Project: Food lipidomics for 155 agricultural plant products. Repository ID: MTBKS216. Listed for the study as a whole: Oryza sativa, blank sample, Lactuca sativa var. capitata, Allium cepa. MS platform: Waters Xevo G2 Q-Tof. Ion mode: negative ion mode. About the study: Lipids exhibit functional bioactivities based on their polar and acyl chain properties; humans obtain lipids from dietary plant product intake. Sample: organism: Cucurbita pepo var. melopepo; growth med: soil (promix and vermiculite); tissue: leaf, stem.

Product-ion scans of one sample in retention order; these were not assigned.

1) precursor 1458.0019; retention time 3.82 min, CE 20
255.2284 41
256.2447 13
277.2165 83
278.2223 14
683.3647 12
683.4679 999
684.4771 221
685.4730 27
719.4987 38
745.5048 211

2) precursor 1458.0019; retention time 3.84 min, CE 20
153.9913 37
255.2319 51
255.2455 53
277.2144 191
483.2767 120
484.2734 45
683.4716 999
683.6248 74
684.4660 299
685.4672 36
719.4860 331
719.6389 65
719.8220 62
720.4759 40
721.4834 32
745.4846 48
746.5135 59
748.5153 64

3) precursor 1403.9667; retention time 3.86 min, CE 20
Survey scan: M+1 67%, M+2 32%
253.2085 32
483.2668 158
484.2990 21
684.4699 12
707.0963 16
719.3814 25
719.4860 999
719.6306 10
720.4944 356
721.0484 13
721.4957 42

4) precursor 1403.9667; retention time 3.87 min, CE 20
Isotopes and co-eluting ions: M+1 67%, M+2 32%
253.2049 11
255.2321 20
483.2732 187
484.2913 29
685.5074 14
709.0422 12
709.1845 13
719.3502 18
719.4896 999
719.6204 25
719.6630 43
719.7200 12
720.4992 310
721.4926 33
1403.9694 29

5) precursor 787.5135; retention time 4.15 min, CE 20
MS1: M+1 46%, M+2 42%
279.2390 301
282.2396 562
293.2538 999
305.1877 436

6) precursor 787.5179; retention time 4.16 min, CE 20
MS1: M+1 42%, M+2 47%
277.2132 830
278.2155 323
467.2894 538
699.5078 415
787.5222 999

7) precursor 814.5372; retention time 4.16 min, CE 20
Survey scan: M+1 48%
168.0446 188
222.9329 405
255.2276 129
265.0631 135
269.2386 159
277.2079 323
277.2269 259
278.2242 523
279.2342 999
406.2550 147
407.3148 306
489.1361 141
502.1649 194
742.5526 247
742.5952 176
747.5020 241
754.5414 517
755.5413 599

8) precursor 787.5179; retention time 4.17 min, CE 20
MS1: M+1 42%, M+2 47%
329.2325 404
416.2242 242
714.5026 363
787.5082 999

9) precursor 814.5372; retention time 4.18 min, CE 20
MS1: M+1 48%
255.2232 149
255.2455 184
269.2470 163
277.1685 135
277.2178 694
279.2342 999
309.3101 220
480.3183 545
505.1574 205
742.5046 269
743.5422 191
747.5037 128
755.4020 142
755.5450 128
755.5930 149
756.5609 135

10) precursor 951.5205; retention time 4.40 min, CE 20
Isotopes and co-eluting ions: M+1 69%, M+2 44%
497.1762 48
540.1671 190
541.1758 112
542.1691 44
553.1766 44
554.1807 173
555.1901 602
556.1929 250
557.1907 67
626.2018 116
627.2103 102
628.2111 81
629.2239 24
648.3492 29
905.5090 81
906.5081 85
907.4943 28
951.5145 999

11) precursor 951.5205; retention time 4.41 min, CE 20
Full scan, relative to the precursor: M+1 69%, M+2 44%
497.1811 23
540.1666 201
541.1677 89
542.1685 35
551.1967 29
552.1960 16
553.1759 37
554.1811 152
555.1905 446
556.1911 183
557.1913 90
626.2027 111
627.2064 100
628.2137 68
905.5101 96
906.5126 80
907.5177 50
951.5161 999

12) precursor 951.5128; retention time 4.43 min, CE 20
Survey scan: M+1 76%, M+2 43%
497.1836 20
540.1663 201
541.1691 95
542.1642 38
551.1954 24
553.1743 38
554.1802 163
555.1879 421
556.1904 213
557.1890 79
626.2010 100
627.2070 102
628.2098 67
629.2156 19
905.5067 111
906.5073 71
907.5135 58
951.5121 999

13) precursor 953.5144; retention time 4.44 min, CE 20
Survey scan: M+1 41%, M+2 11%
540.1650 193
541.1674 208
542.1674 114
553.1782 63
554.1798 180
555.1867 479
556.1904 448
557.1896 234
558.1922 66
626.2007 78
627.2059 137
628.2094 126
629.2141 67
905.5019 63
906.5109 131
907.5101 89
951.5116 571
953.5143 999

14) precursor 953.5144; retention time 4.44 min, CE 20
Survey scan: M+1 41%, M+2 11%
540.1662 211
541.1671 193
542.1674 112
553.1782 57
554.1794 183
555.1863 472
556.1913 428
557.1898 236
558.1928 67
626.1971 90
627.2059 134
628.2089 135
629.2160 69
905.5023 60
906.5085 130
907.5116 113
951.5123 531
953.5161 999

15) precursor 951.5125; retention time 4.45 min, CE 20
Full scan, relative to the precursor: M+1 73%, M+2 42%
497.1817 19
540.1655 183
541.1700 94
542.1656 43
551.1932 23
553.1758 37
554.1813 142
555.1886 406
556.1898 185
557.1902 80
626.2042 84
627.2073 87
628.2122 69
629.2119 20
905.5101 112
906.5130 77
907.5151 55
951.5130 999

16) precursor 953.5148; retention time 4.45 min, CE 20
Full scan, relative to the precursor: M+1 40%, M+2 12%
540.1662 187
541.1680 186
542.1667 115
554.1818 178
555.1885 482
556.1907 387
557.1904 229
558.1934 67
626.2035 86
627.2079 116
628.2092 106
629.2109 58
905.5097 53
906.5115 121
907.5113 119
908.5073 61
951.5123 535
953.5157 999

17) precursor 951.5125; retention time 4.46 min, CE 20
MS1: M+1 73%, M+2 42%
540.1668 169
541.1703 91
542.1698 38
550.1895 18
551.1937 26
553.1803 38
554.1833 151
555.1891 393
556.1926 190
557.1921 71
626.2061 93
627.2102 96
628.2123 52
629.2154 19
905.5106 105
906.5143 80
907.5158 53
951.5146 999

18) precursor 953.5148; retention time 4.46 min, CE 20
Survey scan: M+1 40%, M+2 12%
540.1671 209
541.1698 205
542.1699 106
554.1807 163
555.1896 496
556.1905 422
557.1908 234
558.1942 60
626.2012 100
627.2083 151
628.2094 117
629.2144 60
905.5073 65
906.5114 124
907.5153 103
908.5253 65
951.5159 528
953.5187 999

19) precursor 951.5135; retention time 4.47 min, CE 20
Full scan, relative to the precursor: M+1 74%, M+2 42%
497.1824 17
540.1662 185
541.1700 81
542.1674 41
551.1894 19
553.1734 41
554.1810 145
555.1878 388
556.1902 181
557.1923 75
626.2016 85
627.2072 97
628.2125 59
629.2175 19
905.5059 94
906.5092 75
907.5073 55
951.5123 999

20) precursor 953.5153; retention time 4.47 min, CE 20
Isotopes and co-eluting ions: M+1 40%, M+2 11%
540.1659 192
541.1691 180
542.1674 111
554.1830 170
555.1871 472
556.1902 393
557.1896 221
558.1944 62
626.1974 83
627.2066 119
628.2097 121
629.2135 68
905.5112 73
906.5107 131
907.5134 110
908.5162 59
951.5109 565
953.5144 999

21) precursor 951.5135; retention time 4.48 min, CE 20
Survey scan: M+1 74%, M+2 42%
497.1845 16
540.1658 175
541.1700 81
542.1663 44
551.1923 24
553.1774 39
554.1829 128
555.1892 379
556.1912 178
557.1934 73
626.2053 84
627.2095 94
628.2152 57
629.2126 18
905.5088 95
906.5098 72
907.5138 51
951.5126 999

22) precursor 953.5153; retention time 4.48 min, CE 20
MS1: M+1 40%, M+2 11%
540.1667 186
541.1705 203
542.1675 109
553.1805 60
554.1848 166
555.1890 435
556.1903 426
557.1923 213
626.2048 75
627.2117 127
628.2110 99
629.2137 57
905.5056 56
906.5122 152
907.5122 91
908.5194 65
951.5163 549
953.5173 999

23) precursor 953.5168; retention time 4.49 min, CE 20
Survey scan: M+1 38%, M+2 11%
540.1662 198
541.1692 204
542.1739 99
553.1713 55
554.1832 158
555.1887 468
556.1895 389
557.1880 214
558.1932 53
626.2045 78
627.2065 136
628.2076 109
905.5112 53
906.5126 143
907.5134 111
908.5202 52
951.5139 534
953.5174 999

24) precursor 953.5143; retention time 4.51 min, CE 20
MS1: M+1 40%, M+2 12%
540.1679 190
541.1653 188
542.1704 103
554.1822 125
555.1881 448
556.1944 425
557.1934 230
558.1959 42
626.2017 79
627.2145 85
628.2152 85
629.2159 55
905.5121 54
906.5152 121
907.5148 88
908.5273 64
951.5150 550
953.5179 999

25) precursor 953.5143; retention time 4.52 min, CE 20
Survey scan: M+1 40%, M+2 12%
540.1653 202
541.1661 188
542.1704 95
554.1851 160
555.1890 375
556.1904 407
557.1919 215
558.1955 74
626.1983 77
627.2057 133
628.2095 95
629.2101 53
905.5145 39
906.5091 114
907.5084 94
908.5189 60
951.5137 540
953.5164 999

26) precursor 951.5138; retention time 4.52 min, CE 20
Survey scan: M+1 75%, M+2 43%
540.1678 149
541.1733 59
542.1691 35
551.1971 27
553.1766 36
554.1817 129
555.1891 377
556.1949 190
557.1954 69
595.1765 17
626.2037 104
627.2077 82
628.2083 50
629.2189 14
905.5091 98
906.5132 67
907.5052 65
951.5148 999

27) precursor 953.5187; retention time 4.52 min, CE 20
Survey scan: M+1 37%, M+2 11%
540.1672 182
541.1719 163
542.1630 48
554.1829 171
555.1882 509
556.1902 395
557.1872 188
558.1911 48
626.2040 57
627.2124 116
628.2137 97
629.2018 48
905.5059 50
906.5219 128
907.5089 99
908.5129 47
951.5146 485
953.5151 999

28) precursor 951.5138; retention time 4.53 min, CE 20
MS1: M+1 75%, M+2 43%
497.1902 14
540.1647 178
541.1674 71
542.1662 35
553.1775 45
554.1792 109
555.1912 350
556.1899 174
557.1877 64
568.1954 12
595.1858 12
626.2053 68
627.2083 90
628.2097 66
905.5128 75
906.5109 86
907.5142 54
951.5134 999

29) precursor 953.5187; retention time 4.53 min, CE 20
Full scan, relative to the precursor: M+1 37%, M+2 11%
540.1675 166
541.1702 148
553.1769 50
554.1894 117
555.1874 400
556.1910 266
557.1904 141
558.1929 70
610.2006 48
626.2000 87
627.2026 110
628.2098 92
629.2040 68
905.4958 57
906.5082 119
907.5112 74
951.5116 483
953.5167 999

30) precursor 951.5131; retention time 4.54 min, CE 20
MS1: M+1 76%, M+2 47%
540.1694 190
541.1702 84
542.1691 25
551.1942 29
552.1926 19
553.1783 36
554.1789 145
555.1891 460
556.1921 209
557.1882 70
570.2333 44
626.2049 92
627.2140 78
628.2159 68
905.5027 127
906.5132 60
907.4992 79
951.5143 999

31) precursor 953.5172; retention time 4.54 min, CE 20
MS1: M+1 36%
540.1705 159
541.1693 154
542.1643 120
551.2062 52
553.1757 48
554.1860 129
555.1879 424
556.1974 441
557.1945 209
558.1786 86
626.2006 56
627.2217 97
628.2158 92
906.5215 100
907.5115 90
908.5256 53
951.5165 437
953.5189 999

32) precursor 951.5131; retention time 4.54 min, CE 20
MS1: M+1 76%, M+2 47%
483.1633 16
540.1735 187
541.1682 93
542.1497 28
542.1812 24
553.1780 18
554.1713 167
555.1870 404
556.1925 129
557.1965 68
595.1602 18
626.2001 66
627.2133 68
628.2181 65
905.5104 85
906.5244 85
907.5029 65
951.5152 999

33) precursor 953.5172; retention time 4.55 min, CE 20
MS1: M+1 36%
540.1763 85
541.1729 154
542.1858 58
553.1992 77
554.1766 151
554.2062 72
555.1823 518
556.1895 377
557.1853 469
626.2073 81
627.2018 96
628.2077 122
629.1987 111
906.4678 52
906.5220 61
907.5172 67
951.5089 462
953.5181 999

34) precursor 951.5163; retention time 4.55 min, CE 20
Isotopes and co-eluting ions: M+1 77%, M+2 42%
481.1474 25
540.1721 208
541.1776 74
542.1673 54
553.1749 28
554.1844 153
555.1943 430
556.1926 167
557.1807 78
557.2230 24
597.1709 28
626.1749 29
627.2042 145
905.4745 26
905.5121 56
906.5433 47
907.5001 55
951.5134 999

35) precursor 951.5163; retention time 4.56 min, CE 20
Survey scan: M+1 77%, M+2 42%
540.1703 131
541.1716 55
553.1711 30
553.2105 20
554.1819 131
555.1401 20
555.1938 353
555.4228 57
556.1824 111
557.1808 20
569.2014 20
626.2149 35
627.1741 23
627.2084 53
628.2109 19
906.4980 75
907.5293 37
951.5189 999

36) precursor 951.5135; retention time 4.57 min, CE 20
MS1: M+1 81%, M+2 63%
483.1682 31
540.1707 95
541.1656 81
554.1812 117
555.1766 323
556.1893 140
570.6789 27
595.1704 24
611.6641 54
626.1998 71
627.1812 25
627.2211 53
628.2138 77
905.5114 63
905.7065 36
906.5002 22
907.5029 28
951.5151 999

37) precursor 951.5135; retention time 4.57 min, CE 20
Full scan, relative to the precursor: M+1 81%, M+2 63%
495.1613 39
540.1646 118
541.1641 93
551.1628 31
553.1788 44
554.1907 125
555.1924 359
556.1830 171
557.1624 37
557.2068 128
612.2176 34
626.1872 57
626.2272 41
628.2092 71
629.2277 73
906.5088 62
906.5660 34
951.5132 999

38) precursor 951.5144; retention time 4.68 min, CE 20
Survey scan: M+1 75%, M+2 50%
496.1674 26
540.1690 277
541.1657 123
542.1682 55
550.1994 26
554.1836 131
555.1902 440
556.1868 225
557.1867 86
568.1977 26
626.2151 67
627.2085 92
628.2084 50
630.2288 32
905.5010 87
906.5192 51
907.5150 57
951.5155 999

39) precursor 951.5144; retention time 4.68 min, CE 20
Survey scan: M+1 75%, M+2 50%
481.1619 19
540.1664 142
541.1725 85
542.1664 27
550.1897 17
553.1700 20
554.1819 119
555.1925 346
556.1948 168
557.1941 55
569.2020 27
626.2095 54
627.2157 78
628.2152 36
905.5100 84
906.5208 63
907.5125 63
951.5142 999

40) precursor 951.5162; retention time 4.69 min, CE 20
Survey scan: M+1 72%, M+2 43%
540.1681 216
541.1721 100
542.1666 39
553.1954 21
554.1802 121
555.1899 405
556.1922 251
557.1888 89
569.2109 17
626.2047 75
627.2064 106
628.2169 64
905.5044 97
906.5143 69
907.4993 64
908.5216 20
909.5092 13
951.5182 999

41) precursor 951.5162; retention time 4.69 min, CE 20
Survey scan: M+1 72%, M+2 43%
540.1716 197
541.1754 91
542.1650 50
551.1935 41
553.1856 27
554.1812 162
555.1932 489
556.1952 278
557.1923 97
569.2052 37
626.2081 85
627.2141 103
628.2211 53
629.2244 27
905.5180 118
906.5159 83
907.4967 61
951.5168 999

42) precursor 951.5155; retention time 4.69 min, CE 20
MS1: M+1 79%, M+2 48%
540.1714 262
541.1680 108
542.1702 32
550.1931 19
551.1913 24
553.1828 29
554.1861 134
555.1918 469
556.1934 238
557.1953 79
626.2049 86
627.2117 99
628.2123 85
629.2145 29
905.5140 135
906.5178 63
907.5216 84
951.5174 999

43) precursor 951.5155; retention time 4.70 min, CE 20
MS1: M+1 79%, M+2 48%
540.1664 217
540.2575 21
541.1672 110
542.1702 38
553.1765 20
554.1829 162
555.1898 469
556.1942 199
557.1927 72
569.2112 21
626.1980 89
627.2080 76
628.2104 66
629.2188 20
905.5126 90
906.5115 71
907.5181 71
951.5158 999

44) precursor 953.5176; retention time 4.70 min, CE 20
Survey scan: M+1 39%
540.1697 199
541.1726 230
542.1701 114
554.1764 193
555.1918 475
556.1912 408
557.1943 209
558.1871 56
571.1920 58
626.2095 66
627.2084 119
628.2110 111
629.2172 51
905.4989 44
906.5122 126
907.5154 106
951.5137 500
953.5189 999

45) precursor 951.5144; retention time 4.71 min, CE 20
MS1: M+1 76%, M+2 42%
540.1703 198
541.1688 96
542.1667 42
551.1876 19
553.1779 32
554.1841 157
555.1889 441
556.1905 231
557.1900 83
568.2050 29
626.2061 87
627.2091 94
628.2109 52
905.5094 100
906.5088 81
907.5078 43
908.5220 20
951.5137 999

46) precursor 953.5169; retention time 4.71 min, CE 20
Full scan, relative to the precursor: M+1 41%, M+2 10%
540.1682 218
541.1669 175
542.1563 112
543.1764 46
553.1863 53
554.1799 107
555.1909 472
556.1923 490
557.1923 229
558.1930 58
626.2131 48
627.2064 113
628.2100 95
629.2191 91
906.5077 148
907.5147 111
951.5118 575
953.5195 999

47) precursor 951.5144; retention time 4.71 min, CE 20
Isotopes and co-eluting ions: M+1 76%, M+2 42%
540.1704 211
541.1651 87
542.1787 29
553.1739 35
554.1843 124
555.1891 425
556.1929 198
557.1910 72
569.1955 20
570.1989 23
626.2053 96
627.2120 89
628.2115 46
629.2332 19
905.5121 98
906.5055 104
907.5061 58
951.5142 999

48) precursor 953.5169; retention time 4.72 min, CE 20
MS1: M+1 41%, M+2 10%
540.1696 197
541.1700 191
542.1721 97
554.1818 156
555.1906 392
556.1923 408
557.1932 215
558.1791 68
626.1951 80
627.2081 117
628.2200 102
629.2148 69
905.5118 49
906.5154 120
907.5184 102
908.5249 78
951.5173 539
953.5178 999

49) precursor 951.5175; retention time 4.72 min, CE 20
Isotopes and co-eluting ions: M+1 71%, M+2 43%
540.1671 221
541.1724 91
542.1664 38
553.1818 40
554.1826 115
555.1893 429
556.1903 199
557.1911 76
567.1636 22
569.2040 23
626.2077 89
627.2122 82
628.2179 52
905.5126 114
906.5107 70
907.5117 77
908.5311 20
951.5176 999

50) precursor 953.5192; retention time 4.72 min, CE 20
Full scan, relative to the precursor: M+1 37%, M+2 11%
540.1695 212
541.1724 174
542.1692 105
553.1808 47
554.1888 188
555.1918 445
556.1916 429
557.1919 274
569.2102 44
626.2094 62
627.2053 109
628.2090 76
629.2061 55
906.5061 126
907.5182 86
908.5256 45
951.5146 500
953.5198 999

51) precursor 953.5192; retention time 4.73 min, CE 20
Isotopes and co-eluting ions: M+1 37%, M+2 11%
540.1657 257
541.1683 226
542.1665 119
554.1812 174
555.1913 437
556.1907 511
557.1918 214
558.1968 55
626.1991 60
627.2042 105
628.2121 115
630.2028 56
905.4953 63
906.5152 103
907.5164 54
908.5197 56
951.5076 527
953.5183 999

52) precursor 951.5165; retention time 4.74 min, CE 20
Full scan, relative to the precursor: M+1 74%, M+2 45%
540.1699 205
541.1742 112
542.1693 64
553.1841 26
554.1841 110
555.1897 492
556.1896 191
557.1965 76
569.2006 31
570.2075 20
626.2057 82
627.2068 78
628.2069 38
629.2277 17
905.5156 62
906.5095 61
907.5162 42
951.5168 999

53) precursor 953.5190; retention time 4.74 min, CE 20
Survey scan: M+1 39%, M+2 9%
540.1715 249
541.1711 240
542.1685 144
554.1850 132
555.1863 492
556.1971 563
557.1951 206
558.1929 65
569.2051 55
626.2032 108
627.2130 121
628.2076 110
629.2191 57
906.5137 149
907.5148 142
908.5312 58
951.5132 534
953.5192 999

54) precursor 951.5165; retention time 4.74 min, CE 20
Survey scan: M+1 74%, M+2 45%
497.1956 27
540.1674 200
541.1721 100
542.1713 46
553.1813 27
554.1873 142
555.1953 411
556.1938 212
557.1976 49
567.2078 22
569.2062 33
626.2043 109
627.2106 73
628.2100 35
905.5156 89
906.5189 80
907.5159 48
951.5198 999

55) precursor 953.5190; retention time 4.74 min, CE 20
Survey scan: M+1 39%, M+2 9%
540.1669 216
541.1684 265
542.1727 158
554.1868 155
555.1908 554
556.1942 371
557.2073 280
558.1937 66
569.2073 56
626.2302 61
627.2066 107
628.2139 96
629.2131 59
906.5078 122
907.5209 122
908.5259 55
951.5192 543
953.5270 999

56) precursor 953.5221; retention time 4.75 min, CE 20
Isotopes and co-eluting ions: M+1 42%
540.1661 183
541.1754 132
542.1645 75
542.1959 46
554.1804 122
555.1877 540
556.1901 361
557.1999 283
569.1976 44
626.2162 68
627.2153 149
628.2188 70
629.2023 56
906.5005 132
907.5073 83
908.5342 79
951.5237 520
953.5165 999

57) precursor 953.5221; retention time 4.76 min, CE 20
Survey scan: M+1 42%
540.1760 240
541.1769 210
542.1631 120
553.1729 67
554.1739 141
555.1935 596
556.1912 381
557.1992 278
558.3895 89
626.2098 64
627.2041 133
628.1998 96
629.2054 65
906.5130 116
907.5080 151
908.5054 51
951.5193 534
953.5208 999

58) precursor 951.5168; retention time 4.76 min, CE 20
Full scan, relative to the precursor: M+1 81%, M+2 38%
540.1685 265
541.1644 137
546.0862 19
546.1426 21
554.1795 149
555.1886 530
556.1917 241
557.1973 94
569.2048 28
595.1764 18
626.1940 67
627.2022 92
628.2239 74
629.2186 26
905.5088 103
906.5126 70
907.5103 84
951.5096 999

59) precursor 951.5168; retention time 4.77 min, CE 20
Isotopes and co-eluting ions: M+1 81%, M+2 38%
540.1713 177
541.1588 54
541.1808 28
551.1942 29
554.1785 118
555.1864 388
556.1880 132
557.1850 53
568.1840 24
569.2035 25
626.1984 83
627.2013 74
628.2047 43
905.5144 102
906.5140 50
907.5195 58
908.7605 23
951.5139 999

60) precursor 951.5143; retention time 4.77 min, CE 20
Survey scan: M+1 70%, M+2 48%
540.1656 186
541.1634 96
553.1760 60
554.1840 122
555.1912 525
556.1866 162
557.1904 29
626.1991 55
626.2312 28
627.2043 94
628.2178 43
629.2169 31
888.7457 28
905.5114 84
906.5216 97
907.4369 42
907.5024 81
951.5105 999
